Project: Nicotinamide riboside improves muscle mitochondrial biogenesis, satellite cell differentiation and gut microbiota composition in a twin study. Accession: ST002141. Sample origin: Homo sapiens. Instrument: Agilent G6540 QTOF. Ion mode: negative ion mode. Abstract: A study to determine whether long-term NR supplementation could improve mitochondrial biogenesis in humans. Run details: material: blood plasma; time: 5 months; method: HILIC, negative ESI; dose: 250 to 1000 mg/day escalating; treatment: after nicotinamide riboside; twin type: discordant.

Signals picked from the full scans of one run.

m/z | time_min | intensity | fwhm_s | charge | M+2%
727.005 | 6.21 | 9.3e2 | 41 | - | -
430.992 | 6.21 | 8.2e2 | 6 | - | -
747.001 | 6.23 | 8.5e2 | 24 | - | -
538.993 | 6.23 | 8.1e2 | 4 | - | -
338.995 | 6.24 | 9.9e2 | 11 | - | -
515.004 | 6.24 | 8.8e2 | 4 | - | -
256.988 | 6.24 | 8.7e2 | 5 | - | -
450.997 | 6.25 | 1.2e3 | 8 | - | -
366.993 | 6.25 | 1.1e3 | 14 | - | -
262.994 | 6.25 | 9.9e2 | 12 | - | -
531.004 | 6.25 | 9.6e2 | 9 | - | -
384.998 | 6.25 | 9.6e2 | 9 | - | -
498.998 | 6.25 | 9.6e2 | 34 | - | -
203.020 | 6.25 | 9.3e2 | 3 | - | -
471.000 | 6.25 | 9.1e2 | 14 | - | -
332.999 | 6.25 | 8.8e2 | 18 | - | -
381.101 | 6.26 | 1.1e3 | 3 | - | -
454.998 | 6.26 | 1.1e3 | 12 | - | -
322.996 | 6.26 | 9.3e2 | 11 | - | -
412.998 | 6.26 | 9.1e2 | 6 | - | -
544.998 | 6.26 | 8.5e2 | 8 | - | -
552.995 | 6.26 | 8.4e2 | 15 | - | -
528.995 | 6.26 | 8.3e2 | 28 | - | -
240.990 | 6.26 | 8.1e2 | 6 | - | -
298.995 | 6.27 | 1.1e3 | 14 | - | -
286.994 | 6.27 | 1.0e3 | 8 | - | -
420.995 | 6.27 | 1.0e3 | 17 | - | -
280.989 | 6.27 | 9.8e2 | 6 | - | -
285.990 | 6.27 | 9.7e2 | 3 | - | -
564.997 | 6.27 | 9.2e2 | 15 | - | -
540.995 | 6.27 | 8.7e2 | 28 | - | -
432.993 | 6.27 | 8.6e2 | 21 | - | -
346.996 | 6.27 | 8.6e2 | 13 | - | -
296.999 | 6.27 | 8.5e2 | 6 | - | -
331.995 | 6.27 | 8.4e2 | 2 | - | -
548.995 | 6.27 | 8.3e2 | 17 | - | -
497.005 | 6.27 | 8.1e2 | 7 | - | -
382.997 | 6.28 | 9.4e2 | 17 | - | -
312.992 | 6.28 | 8.4e2 | 7 | - | -
661.002 | 6.28 | 8.3e2 | 29 | - | -
484.999 | 6.28 | 8.3e2 | 14 | - | -
494.991 | 6.28 | 8.2e2 | 19 | - | -
546.999 | 6.28 | 8.2e2 | 15 | - | -
558.993 | 6.28 | 8.2e2 | 32 | - | -
587.002 | 6.28 | 8.2e2 | 17 | - | -
744.998 | 6.28 | 8.1e2 | 18 | - | -
274.996 | 6.28 | 8.0e2 | 10 | - | -
600.995 | 6.29 | 9.3e2 | 15 | - | -
250.995 | 6.29 | 8.2e2 | 8 | - | -
358.995 | 6.30 | 1.1e3 | 24 | - | -
368.992 | 6.30 | 1.0e3 | 30 | - | -
510.993 | 6.30 | 8.3e2 | 17 | - | -
433.001 | 6.30 | 8.1e2 | 9 | - | -
449.003 | 6.31 | 8.4e2 | 3 | - | -
482.997 | 6.31 | 8.2e2 | 13 | - | -
244.989 | 6.32 | 1.3e3 | 7 | - | -
436.997 | 6.32 | 1.1e3 | 21 | - | -
535.000 | 6.32 | 1.1e3 | 12 | - | -
423.001 | 6.32 | 9.3e2 | 19 | - | -
417.001 | 6.32 | 9.2e2 | 10 | - | -
465.001 | 6.32 | 8.9e2 | 7 | - | -
488.998 | 6.32 | 8.2e2 | 11 | - | -
466.995 | 6.33 | 8.6e2 | 26 | - | -
252.995 | 6.34 | 8.8e2 | 7 | - | -
259.001 | 6.34 | 8.2e2 | 18 | - | -
434.993 | 6.35 | 9.3e2 | 23 | - | -
567.002 | 6.35 | 8.4e2 | 22 | - | -
606.999 | 6.35 | 8.1e2 | 20 | - | -
389.001 | 6.37 | 1.2e3 | 7 | - | -
131.046 | 6.37 | 1.0e3 | 3 | - | -
318.987 | 6.37 | 1.0e3 | 20 | - | -
530.994 | 6.37 | 8.4e2 | 12 | - | -
629.012 | 6.37 | 8.4e2 | 4 | - | -
324.997 | 6.38 | 1.0e3 | 6 | - | -
382.997 | 6.38 | 9.5e2 | 7 | - | -
524.997 | 6.38 | 8.6e2 | 15 | - | -
584.996 | 6.38 | 8.1e2 | 21 | - | -
675.002 | 6.38 | 7.9e2 | 4 | - | -
693.008 | 6.39 | 8.9e2 | 10 | - | -
506.994 | 6.39 | 8.6e2 | 28 | - | -
1057.998 | 6.40 | 8.7e2 | 7 | - | -
492.997 | 6.40 | 8.0e2 | 28 | - | -
1035.011 | 6.41 | 1.2e3 | 7 | - | -
410.991 | 6.42 | 1.1e3 | 7 | - | -
474.994 | 6.42 | 9.0e2 | 13 | - | -
597.001 | 6.42 | 8.5e2 | 26 | - | -
543.003 | 6.43 | 7.9e2 | 6 | - | -
244.987 | 6.44 | 1.2e3 | 8 | - | -
384.993 | 6.44 | 1.1e3 | 24 | - | -
220.987 | 6.44 | 9.3e2 | 19 | - | -
362.993 | 6.44 | 8.1e2 | 36 | - | -
710.998 | 6.45 | 8.6e2 | 23 | - | -
416.997 | 6.45 | 8.5e2 | 12 | - | -
472.995 | 6.46 | 8.9e2 | 7 | - | -
1080.990 | 6.47 | 9.0e2 | 11 | - | -
508.992 | 6.47 | 8.8e2 | 7 | - | -
677.003 | 6.49 | 8.9e2 | 9 | - | -
352.991 | 6.49 | 8.8e2 | 15 | - | -
582.997 | 6.49 | 8.6e2 | 12 | - | -
478.999 | 6.49 | 8.5e2 | 13 | - | -
532.998 | 6.49 | 8.2e2 | 29 | - | -
278.991 | 6.49 | 8.0e2 | 15 | - | -
346.992 | 6.49 | 7.9e2 | 17 | - | -
458.992 | 6.50 | 1.1e3 | 36 | - | -
254.986 | 6.50 | 1.0e3 | 3 | - | -
188.982 | 6.51 | 8.6e2 | 21 | - | -
514.997 | 6.51 | 8.0e2 | 18 | - | -
394.992 | 6.52 | 9.0e2 | 22 | - | -
324.993 | 6.52 | 8.8e2 | 12 | - | -
468.994 | 6.52 | 8.7e2 | 18 | - | -
696.998 | 6.52 | 8.0e2 | 14 | - | -
488.993 | 6.53 | 1.2e3 | 24 | - | -
551.001 | 6.53 | 9.9e2 | 14 | - | -
334.996 | 6.53 | 9.1e2 | 16 | - | -
711.987 | 6.53 | 8.1e2 | 4 | - | -
540.993 | 6.54 | 1.1e3 | 5 | - | -
294.988 | 6.55 | 9.7e2 | 14 | - | -
400.993 | 6.55 | 9.4e2 | 24 | - | -
364.991 | 6.55 | 9.3e2 | 4 | - | -
442.995 | 6.55 | 9.1e2 | 30 | - | -
708.999 | 6.55 | 8.7e2 | 9 | - | -
608.998 | 6.55 | 8.5e2 | 20 | - | -
475.002 | 6.55 | 8.2e2 | 6 | - | -
338.989 | 6.55 | 8.2e2 | 3 | - | -
530.994 | 6.55 | 8.1e2 | 4 | - | -
422.995 | 6.56 | 9.7e2 | 4 | - | -
396.991 | 6.56 | 9.0e2 | 18 | - | -
592.998 | 6.56 | 8.9e2 | 51 | - | -
615.007 | 6.56 | 8.4e2 | 13 | - | -
306.998 | 6.56 | 8.3e2 | 15 | - | -
390.998 | 6.57 | 1.1e3 | 34 | - | -
406.994 | 6.58 | 1.1e3 | 32 | - | -
440.996 | 6.58 | 1.0e3 | 78 | - | -
376.987 | 6.58 | 9.0e2 | 6 | - | -
672.994 | 6.58 | 8.5e2 | 10 | - | -
490.996 | 6.59 | 1.1e3 | 29 | - | -
408.994 | 6.59 | 9.6e2 | 21 | - | -
532.990 | 6.59 | 8.4e2 | 8 | - | -
693.006 | 6.60 | 8.8e2 | 7 | - | -
555.002 | 6.60 | 8.5e2 | 15 | - | -
338.993 | 6.61 | 1.0e3 | 13 | - | -
649.000 | 6.61 | 7.9e2 | 39 | - | -
354.995 | 6.62 | 9.9e2 | 9 | - | -
434.995 | 6.62 | 9.9e2 | 17 | - | -
522.998 | 6.62 | 8.6e2 | 21 | - | -
673.004 | 6.62 | 8.1e2 | 18 | - | -
424.987 | 6.62 | 8.0e2 | 12 | - | -
521.002 | 6.63 | 9.6e2 | 10 | - | -
422.990 | 6.63 | 8.8e2 | 6 | - | -
320.996 | 6.63 | 8.8e2 | 18 | - | -
244.986 | 6.64 | 1.0e3 | 8 | - | -
310.995 | 6.64 | 8.6e2 | 15 | - | -
785.001 | 6.64 | 8.2e2 | 7 | - | -
529.001 | 6.66 | 8.1e2 | 9 | - | -
342.993 | 6.67 | 9.8e2 | 6 | - | -
731.007 | 6.67 | 8.6e2 | 13 | - | -
681.007 | 6.68 | 8.8e2 | 29 | - | -
600.998 | 6.68 | 8.5e2 | 13 | - | -
533.002 | 6.68 | 8.1e2 | 11 | - | -
438.997 | 6.69 | 8.9e2 | 13 | - | -
360.995 | 6.69 | 8.6e2 | 11 | - | -
270.984 | 6.69 | 8.3e2 | 4 | - | -
244.989 | 6.70 | 1.1e3 | 20 | - | -
450.993 | 6.70 | 1.0e3 | 56 | - | -
490.990 | 6.70 | 8.3e2 | 7 | - | -
473.002 | 6.71 | 1.0e3 | 4 | - | -
566.997 | 6.71 | 1.0e3 | 12 | - | -
186.104 | 6.72 | 1.1e3 | 12 | - | -
449.003 | 6.73 | 9.1e2 | 6 | - | -
420.998 | 6.73 | 8.6e2 | 10 | - | -
382.996 | 6.74 | 1.1e3 | 26 | - | -
376.987 | 6.74 | 8.8e2 | 7 | - | -
537.002 | 6.75 | 7.9e2 | 20 | - | -
444.992 | 6.76 | 8.4e2 | 12 | - | -
669.001 | 6.76 | 8.1e2 | 10 | - | -
336.991 | 6.77 | 9.9e2 | 15 | - | -
302.990 | 6.77 | 8.0e2 | 18 | - | -
413.003 | 6.78 | 9.4e2 | 6 | - | -
342.986 | 6.78 | 9.2e2 | 10 | - | -
554.999 | 6.78 | 8.4e2 | 12 | - | -
403.003 | 6.78 | 8.2e2 | 6 | - | -
296.995 | 6.79 | 9.9e2 | 17 | - | -
434.992 | 6.79 | 8.9e2 | 7 | - | -
426.983 | 6.79 | 8.4e2 | 8 | - | -
388.997 | 6.80 | 1.0e3 | 15 | - | -
504.997 | 6.80 | 1.0e3 | 3 | - | -
484.995 | 6.80 | 9.2e2 | 66 | - | -
396.993 | 6.80 | 8.1e2 | 17 | - | -
497.002 | 6.80 | 8.0e2 | 27 | - | -
416.996 | 6.81 | 8.8e2 | 25 | - | -
576.998 | 6.81 | 8.7e2 | 43 | - | -
386.991 | 6.81 | 8.6e2 | 10 | - | -
684.999 | 6.81 | 8.4e2 | 17 | - | -
557.003 | 6.81 | 8.0e2 | 4 | - | -
448.995 | 6.81 | 8.0e2 | 11 | - | -
531.000 | 6.82 | 8.9e2 | 23 | - | -
466.992 | 6.83 | 1.0e3 | 17 | - | -
500.995 | 6.84 | 1.0e3 | 47 | - | -
659.000 | 6.84 | 8.4e2 | 11 | - | -
564.998 | 6.86 | 8.7e2 | 18 | - | -
498.997 | 6.87 | 9.0e2 | 17 | - | -
432.995 | 6.88 | 9.7e2 | 21 | - | -
516.994 | 6.88 | 8.9e2 | 10 | - | -
637.001 | 6.88 | 8.5e2 | 25 | - | -
368.990 | 6.88 | 8.2e2 | 7 | - | -
614.990 | 6.89 | 8.4e2 | 5 | - | -
462.997 | 6.89 | 8.0e2 | 6 | - | -
370.996 | 6.91 | 9.0e2 | 7 | - | -
572.997 | 6.91 | 8.9e2 | 24 | - | -
508.990 | 6.92 | 9.5e2 | 13 | - | -
346.996 | 6.92 | 9.3e2 | 23 | - | -
341.001 | 6.92 | 8.7e2 | 38 | - | -
286.991 | 6.92 | 8.4e2 | 17 | - | -
621.000 | 6.93 | 1.0e3 | 7 | - | -
322.997 | 6.93 | 1.0e3 | 7 | - | -
392.986 | 6.93 | 8.5e2 | 4 | - | -
615.001 | 6.95 | 9.7e2 | 6 | - | -
456.995 | 6.95 | 9.3e2 | 32 | - | -
268.056 | 6.95 | 9.2e2 | 4 | - | -
332.997 | 6.95 | 8.8e2 | 8 | - | -
439.000 | 6.95 | 8.5e2 | 6 | - | -
455.000 | 6.95 | 8.1e2 | 5 | - | -
453.001 | 6.95 | 8.0e2 | 6 | - | -
300.994 | 6.96 | 9.4e2 | 31 | - | -
309.001 | 6.97 | 9.4e2 | 9 | - | -
360.995 | 6.97 | 8.8e2 | 19 | - | -
318.988 | 6.97 | 8.2e2 | 12 | - | -
366.994 | 6.98 | 9.8e2 | 12 | - | -
368.993 | 6.98 | 9.6e2 | 32 | - | -
651.001 | 6.98 | 9.1e2 | 38 | - | -
230.986 | 6.99 | 8.6e2 | 15 | - | -
288.993 | 7.00 | 9.5e2 | 4 | - | -
586.993 | 7.00 | 9.5e2 | 4 | - | -
548.995 | 7.00 | 8.8e2 | 24 | - | -
344.995 | 7.00 | 8.6e2 | 7 | - | -
522.996 | 7.00 | 8.5e2 | 18 | - | -
638.993 | 7.00 | 8.2e2 | 4 | - | -
590.995 | 7.00 | 7.9e2 | 14 | - | -
418.994 | 7.01 | 1.0e3 | 43 | - | -
342.987 | 7.01 | 9.4e2 | 4 | - | -
505.001 | 7.01 | 8.9e2 | 24 | - | -
338.994 | 7.01 | 8.4e2 | 4 | - | -
482.997 | 7.01 | 8.0e2 | 31 | - | -
294.990 | 7.01 | 8.0e2 | 10 | - | -
540.990 | 7.02 | 8.8e2 | 14 | - | -
244.987 | 7.03 | 1.2e3 | 36 | - | -
402.997 | 7.03 | 8.1e2 | 18 | - | -
553.001 | 7.03 | 8.0e2 | 17 | - | -
300.991 | 7.04 | 9.2e2 | 4 | - | -
488.995 | 7.04 | 8.9e2 | 8 | - | -
556.998 | 7.04 | 8.1e2 | 9 | - | -
406.995 | 7.04 | 8.1e2 | 28 | - | -
343.997 | 7.05 | 8.6e2 | 21 | - | -
426.995 | 7.05 | 8.1e2 | 6 | - | -
478.999 | 7.05 | 8.0e2 | 6 | - | -
597.001 | 7.05 | 8.0e2 | 15 | - | -
276.993 | 7.06 | 1.2e3 | 21 | - | -
528.993 | 7.06 | 8.4e2 | 4 | - | -
601.001 | 7.07 | 8.8e2 | 21 | - | -
438.999 | 7.07 | 8.1e2 | 6 | - | -
376.987 | 7.08 | 8.3e2 | 9 | - | -
391.000 | 7.09 | 9.4e2 | 9 | - | -
545.000 | 7.09 | 9.2e2 | 18 | - | -
598.997 | 7.09 | 7.9e2 | 24 | - | -
396.993 | 7.10 | 1.2e3 | 4 | - | -
432.998 | 7.10 | 8.9e2 | 11 | - | -
422.998 | 7.11 | 9.6e2 | 16 | - | -
454.997 | 7.11 | 8.8e2 | 14 | - | -
240.991 | 7.12 | 9.7e2 | 12 | - | -
522.999 | 7.12 | 8.5e2 | 10 | - | -
585.000 | 7.15 | 1.1e3 | 34 | - | -
356.994 | 7.15 | 9.8e2 | 8 | - | -
524.996 | 7.15 | 9.1e2 | 15 | - | -
536.998 | 7.15 | 8.7e2 | 17 | - | -
540.998 | 7.16 | 8.9e2 | 10 | - | -
657.000 | 7.16 | 8.5e2 | 20 | - | -
408.993 | 7.17 | 1.2e3 | 28 | - | -
294.984 | 7.17 | 9.7e2 | 16 | - | -
753.007 | 7.17 | 8.1e2 | 12 | - | -
404.996 | 7.18 | 1.2e3 | 20 | - | -
332.999 | 7.18 | 8.2e2 | 18 | - | -
564.999 | 7.21 | 8.7e2 | 33 | - | -
600.999 | 7.21 | 8.1e2 | 15 | - | -
230.990 | 7.21 | 7.9e2 | 5 | - | -
566.994 | 7.22 | 9.1e2 | 17 | - | -
675.000 | 7.22 | 8.1e2 | 11 | - | -
719.000 | 7.22 | 8.0e2 | 17 | - | -
634.992 | 7.22 | 8.0e2 | 25 | - | -
521.001 | 7.23 | 8.2e2 | 15 | - | -
376.990 | 7.24 | 9.6e2 | 13 | - | -
470.990 | 7.24 | 8.6e2 | 7 | - | -
346.994 | 7.24 | 8.5e2 | 13 | - | -
466.993 | 7.24 | 8.3e2 | 23 | - | -
498.998 | 7.26 | 9.0e2 | 22 | - | -
524.996 | 7.26 | 9.0e2 | 21 | - | -
558.999 | 7.26 | 8.7e2 | 13 | - | -
513.003 | 7.26 | 8.4e2 | 13 | - | -
348.994 | 7.26 | 8.2e2 | 18 | - | -
560.995 | 7.27 | 8.4e2 | 15 | - | -
623.001 | 7.28 | 8.2e2 | 15 | - | -
416.997 | 7.30 | 9.0e2 | 24 | - | -
516.999 | 7.30 | 8.6e2 | 22 | - | -
336.993 | 7.30 | 7.9e2 | 6 | - | -
440.992 | 7.31 | 1.1e3 | 8 | - | -
595.001 | 7.31 | 8.2e2 | 12 | - | -
350.990 | 7.32 | 1.0e3 | 17 | - | -
306.996 | 7.32 | 8.8e2 | 10 | - | -
374.993 | 7.33 | 1.1e3 | 6 | - | -
226.994 | 7.33 | 1.0e3 | 19 | - | -
452.994 | 7.33 | 8.8e2 | 24 | - | -
396.991 | 7.33 | 8.4e2 | 5 | - | -
408.993 | 7.34 | 1.2e3 | 9 | - | -
526.997 | 7.34 | 8.1e2 | 40 | - | -
480.998 | 7.35 | 9.9e2 | 35 | - | -
446.998 | 7.35 | 9.8e2 | 6 | - | -
388.997 | 7.35 | 9.2e2 | 9 | - | -
444.992 | 7.35 | 8.7e2 | 10 | - | -
554.999 | 7.35 | 8.3e2 | 18 | - | -
523.001 | 7.35 | 8.1e2 | 18 | - | -
614.997 | 7.36 | 1.1e3 | 24 | - | -
508.997 | 7.36 | 8.9e2 | 7 | - | -
664.998 | 7.36 | 8.0e2 | 6 | - | -
663.000 | 7.37 | 1.0e3 | 13 | - | -
356.992 | 7.38 | 9.6e2 | 12 | - | -
322.995 | 7.38 | 8.8e2 | 10 | - | -
472.989 | 7.40 | 8.9e2 | 9 | - | -
490.995 | 7.40 | 8.6e2 | 21 | - | -
400.989 | 7.40 | 8.4e2 | 4 | - | -
344.989 | 7.41 | 9.5e2 | 10 | - | -
540.997 | 7.41 | 8.1e2 | 9 | - | -
340.999 | 7.42 | 8.1e2 | 7 | - | -
650.993 | 7.42 | 8.0e2 | 13 | - | -
646.999 | 7.44 | 8.3e2 | 18 | - | -
228.992 | 7.46 | 9.0e2 | 50 | - | -
470.996 | 7.47 | 8.6e2 | 37 | - | -
506.995 | 7.47 | 8.1e2 | 38 | - | -
314.991 | 7.48 | 1.1e3 | 13 | - | -
244.989 | 7.49 | 9.0e2 | 7 | - | -
581.000 | 7.49 | 8.0e2 | 34 | - | -
276.993 | 7.50 | 1.1e3 | 10 | - | -
356.992 | 7.51 | 1.1e3 | 12 | - | -
354.991 | 7.52 | 9.4e2 | 24 | - | -
424.987 | 7.52 | 9.1e2 | 6 | - | -
332.998 | 7.53 | 9.2e2 | 4 | - | -
455.000 | 7.53 | 9.0e2 | 6 | - | -
669.002 | 7.53 | 8.6e2 | 21 | - | -
246.960 | 7.55 | 8.1e2 | 4 | - | -
162.840 | 7.56 | 9.8e2 | 9 | - | -
160.842 | 7.56 | 9.8e2 | 9 | - | -
134.866 | 7.57 | 9.3e2 | 5 | - | -
296.997 | 7.57 | 9.1e2 | 45 | - | -
519.004 | 7.59 | 8.5e2 | 3 | - | -
438.994 | 7.63 | 1.1e3 | 16 | - | -
572.992 | 7.63 | 9.9e2 | 10 | - | -
497.008 | 7.63 | 8.8e2 | 4 | - | -
456.994 | 7.63 | 8.7e2 | 10 | - | -
359.000 | 7.64 | 9.8e2 | 4 | - | -
434.995 | 7.64 | 9.1e2 | 26 | - | -
336.992 | 7.64 | 8.2e2 | 21 | - | -
392.989 | 7.64 | 8.1e2 | 20 | - | -
350.992 | 7.65 | 1.1e3 | 23 | - | -
426.989 | 7.65 | 9.4e2 | 19 | - | -
396.990 | 7.65 | 8.2e2 | 9 | - | -
370.996 | 7.65 | 8.1e2 | 21 | - | -
349.000 | 7.66 | 1.2e3 | 4 | - | -
532.998 | 7.66 | 9.1e2 | 20 | - | -
550.997 | 7.66 | 8.3e2 | 20 | - | -
368.990 | 7.66 | 8.3e2 | 18 | - | -
582.998 | 7.66 | 8.0e2 | 26 | - | -
418.996 | 7.67 | 1.0e3 | 16 | - | -
472.997 | 7.68 | 1.1e3 | 13 | - | -
500.996 | 7.68 | 8.9e2 | 21 | - | -
294.984 | 7.68 | 8.7e2 | 17 | - | -
502.995 | 7.68 | 8.3e2 | 13 | - | -
464.997 | 7.68 | 8.1e2 | 42 | - | -
356.997 | 7.69 | 1.1e3 | 5 | - | -
488.994 | 7.69 | 1.0e3 | 24 | - | -
508.991 | 7.69 | 9.4e2 | 20 | - | -
406.996 | 7.69 | 8.9e2 | 15 | - | -
601.000 | 7.69 | 8.4e2 | 24 | - | -
440.996 | 7.71 | 1.0e3 | 34 | - | -
338.993 | 7.71 | 9.5e2 | 40 | - | -
344.989 | 7.71 | 8.1e2 | 10 | - | -
568.998 | 7.71 | 8.1e2 | 28 | - | -
302.991 | 7.71 | 8.0e2 | 5 | - | -
436.998 | 7.71 | 8.0e2 | 13 | - | -
358.992 | 7.72 | 8.8e2 | 6 | - | -
318.983 | 7.73 | 8.8e2 | 13 | - | -
572.999 | 7.75 | 8.3e2 | 7 | - | -
633.000 | 7.75 | 8.2e2 | 14 | - | -
388.995 | 7.76 | 9.3e2 | 36 | - | -
516.997 | 7.77 | 9.5e2 | 9 | - | -
450.994 | 7.77 | 8.9e2 | 4 | - | -
490.999 | 7.77 | 8.9e2 | 4 | - | -
356.994 | 7.78 | 1.1e3 | 9 | - | -
434.995 | 7.78 | 9.3e2 | 38 | - | -
615.003 | 7.78 | 8.3e2 | 10 | - | -
342.989 | 7.79 | 8.3e2 | 17 | - | -
472.999 | 7.80 | 9.2e2 | 34 | - | -
468.995 | 7.80 | 8.4e2 | 32 | - | -
